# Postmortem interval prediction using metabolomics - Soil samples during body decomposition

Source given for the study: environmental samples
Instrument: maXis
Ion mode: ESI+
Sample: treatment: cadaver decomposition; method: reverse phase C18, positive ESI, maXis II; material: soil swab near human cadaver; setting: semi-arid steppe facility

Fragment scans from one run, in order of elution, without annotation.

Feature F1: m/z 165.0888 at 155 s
165.090,100%; 163.015,16%; 149.111,10%; 138.098,16%; 123.079,12%; 109.110,9%; 106.030,11%; 93.069,11%

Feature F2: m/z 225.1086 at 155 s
225.105,100%; 209.157,17%; 209.131,3%; 209.062,9%; 207.136,9%; 207.105,17%; 206.085,13%; 204.205,5%; 201.020,16%; 195.048,11%; 195.030,12%; 191.141,20%; 183.036,7%; 176.052,15%; 168.069,14%; 165.119,10%; 164.077,18%; 163.103,13%; 161.114,17%; 157.125,13%; 150.103,8%; 143.105,18%; 143.085,9%; 127.065,12%; 126.868,15%; 111.008,16%; 105.035,15%; 100.031,10%; 93.068,21%; 85.064,18%

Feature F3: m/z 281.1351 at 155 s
281.137,100%; 279.188,9%; 279.128,7%; 269.109,5%; 265.146,10%; 264.046,6%; 263.200,6%; 263.165,6%; 263.093,6%; 257.174,5%; 247.248,20%; 237.121,7%; 233.084,5%; 225.113,9%; 221.123,7%; 221.075,7%; 218.141,7%; 209.110,7%; 209.087,6%; 209.042,7%; 207.081,10%; 198.117,6%; 195.112,7%; 183.070,6%; 179.109,6%; 177.142,6%; 167.147,6%; 165.089,7%; 163.082,6%; 149.111,10%; 138.097,10%; 136.048,9%; 127.070,6%; 121.107,5%; 107.084,7%; 97.068,11%

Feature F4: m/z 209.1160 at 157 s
209.114,100%; 200.036,4%; 195.036,4%; 191.098,9%; 191.050,5%; 190.115,4%; 188.066,5%; 187.046,4%; 179.073,5%; 173.132,4%; 167.063,5%; 166.068,6%; 149.059,18%; 138.999,6%; 133.098,3%; 105.035,6%; 104.008,3%; 99.043,5%

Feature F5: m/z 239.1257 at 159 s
239.123,100%; 222.135,7%; 221.119,10%; 217.021,3%; 209.125,7%; 209.070,3%; 207.108,5%; 181.036,4%; 179.075,4%; 164.076,5%; 163.077,51%; 161.107,6%; 150.058,6%; 141.101,5%; 137.130,7%; 133.080,6%; 117.095,4%; 105.030,9%

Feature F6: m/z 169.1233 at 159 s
152.909,6%; 151.106,100%; 151.075,24%; 150.106,24%; 141.125,33%; 133.110,19%; 125.077,19%; 123.123,27%; 110.109,23%; 110.068,24%; 109.095,17%; 109.064,46%; 109.042,21%; 108.085,16%; 107.079,27%; 100.866,22%; 99.078,17%; 95.051,14%; 94.050,22%

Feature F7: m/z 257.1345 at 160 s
257.137,100%; 247.082,10%; 245.131,8%; 240.136,7%; 239.098,9%; 238.226,13%; 229.075,11%; 223.109,4%; 215.020,5%; 210.079,5%; 181.128,12%; 181.047,6%; 177.123,10%; 175.110,10%; 174.134,8%; 166.054,10%; 151.150,7%; 149.133,5%; 119.097,6%; 115.114,7%; 105.039,10%; 91.055,6%

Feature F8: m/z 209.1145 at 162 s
209.114,100%; 190.087,4%; 187.119,1%; 181.083,4%; 173.131,4%; 169.886,1%; 151.116,6%; 149.062,26%; 149.023,4%; 149.013,3%; 127.054,7%; 122.104,5%; 111.036,2%; 108.092,5%; 105.038,5%; 99.043,5%

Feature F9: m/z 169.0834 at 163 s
169.083,100%; 153.133,3%; 151.111,17%; 151.084,5%; 141.061,3%; 132.006,1%; 125.100,2%; 123.934,3%; 123.110,2%; 123.087,3%; 109.099,6%; 108.095,3%; 93.058,3%

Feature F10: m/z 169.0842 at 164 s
169.083,100%; 152.120,14%; 151.112,27%; 141.061,14%; 125.048,14%; 123.120,14%; 111.048,12%; 109.099,13%; 99.029,4%; 91.054,7%

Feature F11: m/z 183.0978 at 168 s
183.098,100%; 181.045,5%; 167.119,8%; 164.115,8%; 159.970,17%; 159.074,3%; 154.058,6%; 141.946,6%; 141.097,10%; 123.106,8%; 123.081,11%; 121.108,9%; 110.031,10%; 97.968,8%; 97.057,6%

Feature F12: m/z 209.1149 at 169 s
209.111,100%; 199.060,5%; 193.193,5%; 193.127,10%; 193.097,11%; 192.152,4%; 191.143,5%; 181.091,6%; 177.048,6%; 175.147,5%; 167.110,6%; 163.121,5%; 154.977,8%; 151.118,6%; 151.083,7%; 149.091,8%; 149.063,33%; 148.975,8%; 130.069,7%; 125.094,6%; 125.064,8%; 123.083,15%; 121.068,6%; 113.060,6%; 106.042,4%; 105.035,16%; 99.046,26%; 97.991,6%; 95.073,5%; 81.032,6%

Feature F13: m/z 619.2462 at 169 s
586.217,10%; 493.126,10%; 461.182,14%; 457.135,12%; 425.106,10%; 411.134,10%; 380.079,9%; 379.065,10%; 365.138,38%; 363.066,13%; 349.113,15%; 343.005,9%; 337.104,57%; 329.977,15%; 323.147,22%; 316.127,11%; 311.141,10%; 308.144,14%; 307.242,12%; 307.147,100%; 305.224,12%; 305.143,23%; 298.148,14%; 298.073,9%; 295.060,10%; 293.085,9%; 289.149,11%; 276.046,16%; 260.990,9%; 250.024,10%; 247.125,13%; 203.046,10%; 201.037,11%; 181.035,11%; 177.027,13%; 160.980,11%

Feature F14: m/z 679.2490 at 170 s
367.148,6%; 366.138,30%; 365.133,100%; 338.104,11%; 337.102,43%; 337.045,6%; 249.103,3%

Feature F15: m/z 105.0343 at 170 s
105.034,100%; 95.051,15%

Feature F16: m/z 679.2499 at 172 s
367.178,4%; 366.135,22%; 365.138,100%; 365.033,3%; 338.106,8%; 337.107,52%

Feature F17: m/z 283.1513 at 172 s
281.142,22%; 267.131,16%; 265.243,36%; 265.159,33%; 265.135,14%; 265.093,14%; 260.006,15%; 249.064,14%; 246.198,18%; 237.024,18%; 237.005,23%; 235.047,14%; 233.072,17%; 229.038,25%; 225.110,35%; 213.185,15%; 209.122,16%; 208.090,15%; 205.098,18%; 202.009,22%; 201.003,20%; 200.001,14%; 197.005,16%; 190.066,16%; 181.143,14%; 181.049,100%; 167.145,18%; 159.113,16%; 158.125,16%; 139.111,20%; 136.119,20%; 124.045,14%; 123.042,51%; 107.084,29%; 97.106,29%; 95.085,19%

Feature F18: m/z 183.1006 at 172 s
183.101,100%; 169.987,2%; 169.034,3%; 165.083,16%; 159.969,5%; 159.065,11%; 141.959,14%; 141.083,14%; 123.048,12%; 113.063,12%; 100.045,10%; 99.040,6%

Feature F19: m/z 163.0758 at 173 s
163.078,100%; 128.046,15%; 107.052,12%; 106.034,15%; 105.025,21%; 89.047,11%

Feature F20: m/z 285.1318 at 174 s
285.132,100%; 283.268,6%; 283.209,7%; 283.126,7%; 272.052,7%; 269.109,8%; 267.188,6%; 267.155,7%; 266.237,9%; 262.963,8%; 249.194,12%; 249.145,7%; 248.127,8%; 243.060,10%; 241.086,5%; 223.253,11%; 223.180,8%; 222.076,7%; 215.025,7%; 209.192,8%; 209.141,5%; 207.138,6%; 196.989,7%; 192.138,5%; 181.168,8%; 177.135,6%; 169.112,6%; 167.143,7%; 165.094,7%; 159.084,7%; 139.064,7%; 138.133,7%; 130.041,8%; 127.117,8%; 121.038,8%; 101.054,6%

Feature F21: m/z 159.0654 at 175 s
159.068,100%; 117.039,10%; 113.093,7%

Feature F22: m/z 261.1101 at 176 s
259.131,24%; 249.114,24%; 249.091,34%; 247.092,22%; 243.992,28%; 243.129,26%; 243.085,41%; 235.091,25%; 228.169,24%; 227.160,100%; 225.113,35%; 225.093,27%; 221.117,23%; 219.120,20%; 216.105,22%; 215.130,31%; 215.108,30%; 215.077,32%; 209.155,34%; 207.139,26%; 201.157,25%; 199.120,31%; 197.122,35%; 190.094,35%; 189.119,48%; 184.088,32%; 173.024,40%; 172.007,31%; 152.096,36%; 143.112,33%; 137.089,9%; 137.056,41%; 127.107,31%; 105.036,32%; 101.099,34%; 100.880,7%

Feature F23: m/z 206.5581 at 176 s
190.087,72%; 190.023,37%; 165.989,72%; 151.006,56%; 149.097,46%; 115.004,56%; 109.099,71%; 105.031,100%; 99.045,56%

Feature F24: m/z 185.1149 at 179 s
185.114,100%; 183.059,2%; 180.060,1%; 169.119,3%; 168.114,2%; 167.112,4%; 166.119,6%; 163.104,4%; 126.969,1%; 124.033,4%; 121.065,5%; 114.960,3%

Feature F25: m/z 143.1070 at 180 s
143.110,100%; 130.952,17%; 128.060,15%; 125.125,12%; 125.094,24%; 124.986,17%; 113.970,14%; 111.085,17%; 109.067,11%; 107.073,25%; 105.034,44%; 101.100,9%; 97.100,17%; 93.077,13%; 88.079,25%

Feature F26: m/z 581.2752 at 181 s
579.222,22%; 579.089,3%; 578.221,28%; 578.150,6%; 421.086,3%; 339.180,5%; 339.122,5%; 338.105,9%; 338.055,5%; 337.103,54%; 321.126,6%; 319.098,3%; 313.077,5%; 271.071,3%; 270.135,3%; 268.155,19%; 267.156,100%; 267.096,4%; 265.138,18%; 263.124,4%; 252.054,4%; 243.069,3%; 243.019,3%; 215.020,4%; 205.033,3%; 197.063,3%; 197.012,5%; 195.058,4%

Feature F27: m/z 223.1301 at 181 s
223.129,100%; 221.149,4%; 221.118,4%; 217.078,6%; 207.149,7%; 207.092,7%; 205.173,6%; 205.079,4%; 195.096,8%; 178.041,5%; 177.126,4%; 175.071,8%; 165.081,4%; 164.085,4%; 161.097,3%; 161.063,6%; 149.850,3%; 147.038,6%; 139.106,4%; 138.092,9%; 137.056,9%; 131.084,8%; 125.094,6%; 116.101,9%; 109.032,11%; 99.041,10%

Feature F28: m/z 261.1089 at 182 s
261.112,100%; 259.100,4%; 256.019,3%; 253.080,4%; 248.997,3%; 245.826,2%; 245.136,6%; 244.140,6%; 243.170,6%; 243.153,6%; 243.123,5%; 227.104,4%; 225.108,3%; 218.146,6%; 214.967,4%; 214.033,4%; 209.148,7%; 209.111,7%; 205.038,4%; 200.958,2%; 191.081,6%; 183.131,4%; 179.102,7%; 171.103,4%; 163.042,6%; 153.050,5%; 143.073,8%; 139.076,4%; 131.056,5%; 113.035,6%; 107.086,7%; 105.034,4%; 99.084,8%

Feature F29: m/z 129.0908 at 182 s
129.093,100%; 83.087,25%

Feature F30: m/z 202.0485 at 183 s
202.047,100%; 183.135,25%; 183.098,20%; 183.083,18%; 144.005,16%; 141.090,35%; 115.113,14%; 93.055,18%

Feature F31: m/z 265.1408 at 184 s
265.139,100%; 249.113,1%; 247.155,1%; 247.101,2%; 246.111,1%; 245.143,1%; 236.097,1%; 235.097,2%; 229.143,1%; 229.122,1%; 229.069,1%; 228.135,1%; 227.049,1%; 218.097,1%; 218.072,1%; 217.089,5%; 209.125,1%; 209.104,1%; 207.103,1%; 205.087,10%; 205.047,1%; 204.076,1%; 203.062,2%; 202.963,1%; 197.112,1%; 191.069,1%; 190.054,1%; 189.121,1%; 185.126,2%; 175.040,1%; 174.061,2%; 174.038,1%; 173.060,4%; 171.068,1%; 156.056,1%; 111.081,1%

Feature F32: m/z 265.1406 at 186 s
265.141,100%; 263.116,1%; 263.087,3%; 249.139,5%; 249.108,3%; 248.132,1%; 246.144,2%; 241.101,2%; 231.138,2%; 229.147,5%; 227.184,2%; 225.087,2%; 217.095,2%; 211.125,1%; 210.079,1%; 209.118,4%; 209.098,4%; 207.099,1%; 207.070,1%; 205.091,4%; 205.041,2%; 194.098,2%; 190.115,2%; 181.123,2%; 177.158,1%; 175.154,1%; 173.038,2%; 171.066,1%; 165.051,1%; 161.061,1%; 159.068,1%; 149.092,1%; 135.078,1%; 131.087,1%; 123.041,2%; 99.087,2%

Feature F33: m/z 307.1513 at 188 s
307.153,100%; 305.248,1%; 305.142,12%; 305.103,2%; 291.169,2%; 290.136,1%; 290.086,1%; 289.174,3%; 289.136,2%; 285.139,2%; 285.055,3%; 274.331,2%; 271.106,1%; 263.051,2%; 262.995,1%; 251.083,2%; 247.027,2%; 239.021,3%; 234.153,2%; 223.138,2%; 222.131,2%; 219.110,2%; 211.100,2%; 211.069,2%; 187.098,2%; 185.086,2%; 181.194,2%; 181.109,2%; 125.037,3%; 91.057,3%

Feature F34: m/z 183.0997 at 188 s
183.098,100%; 167.137,6%; 167.111,7%; 165.082,11%; 165.050,7%; 159.971,10%; 159.010,6%; 155.072,2%; 138.131,6%; 137.137,6%; 127.018,6%; 104.999,8%; 97.051,9%; 85.060,7%

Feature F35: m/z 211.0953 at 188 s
211.092,100%; 195.100,5%; 193.164,2%; 193.093,4%; 176.089,6%; 171.039,5%; 169.109,5%; 149.063,63%; 149.039,14%; 123.072,6%; 116.992,8%; 111.080,5%; 109.100,7%; 109.054,4%; 105.036,13%; 98.984,4%; 95.049,5%; 93.074,6%

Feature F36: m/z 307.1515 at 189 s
307.150,100%; 305.245,2%; 305.165,3%; 305.137,7%; 305.099,3%; 305.069,2%; 291.120,4%; 289.146,1%; 285.077,2%; 279.169,1%; 272.118,1%; 265.179,2%; 263.156,3%; 249.074,3%; 247.135,4%; 235.056,4%; 231.120,2%; 229.155,3%; 227.035,4%; 205.128,2%; 182.002,2%; 181.075,2%; 151.029,5%; 117.033,3%; 99.043,3%; 95.090,4%

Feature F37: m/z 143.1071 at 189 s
143.104,100%; 125.095,22%; 99.083,22%; 98.107,33%; 97.101,23%; 81.058,28%

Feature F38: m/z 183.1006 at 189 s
183.099,100%; 167.141,10%; 167.103,16%; 165.135,9%; 165.080,18%; 165.061,8%; 160.966,15%; 159.967,38%; 152.114,12%; 149.120,6%; 147.076,9%; 142.969,15%; 141.954,8%; 141.086,7%; 140.116,8%; 139.118,8%; 127.079,10%; 127.013,10%; 125.963,3%; 111.085,11%; 109.104,9%; 99.086,9%

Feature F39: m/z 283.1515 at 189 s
283.153,100%; 281.155,29%; 281.108,5%; 266.253,5%; 265.233,9%; 264.162,7%; 261.038,10%; 247.240,6%; 239.142,5%; 237.136,5%; 233.040,6%; 229.066,11%; 222.223,6%; 215.033,8%; 199.133,8%; 197.012,7%; 191.104,7%; 188.109,9%; 187.110,6%; 183.095,5%; 174.096,5%; 166.091,5%; 165.081,8%; 147.061,5%; 143.104,7%; 143.080,7%; 136.077,5%; 133.062,5%; 127.106,6%; 124.045,5%; 122.058,7%; 121.092,6%; 108.041,6%; 107.088,7%; 107.050,17%; 107.028,6%

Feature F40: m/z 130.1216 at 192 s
130.125,100%; 124.975,7%; 88.077,14%
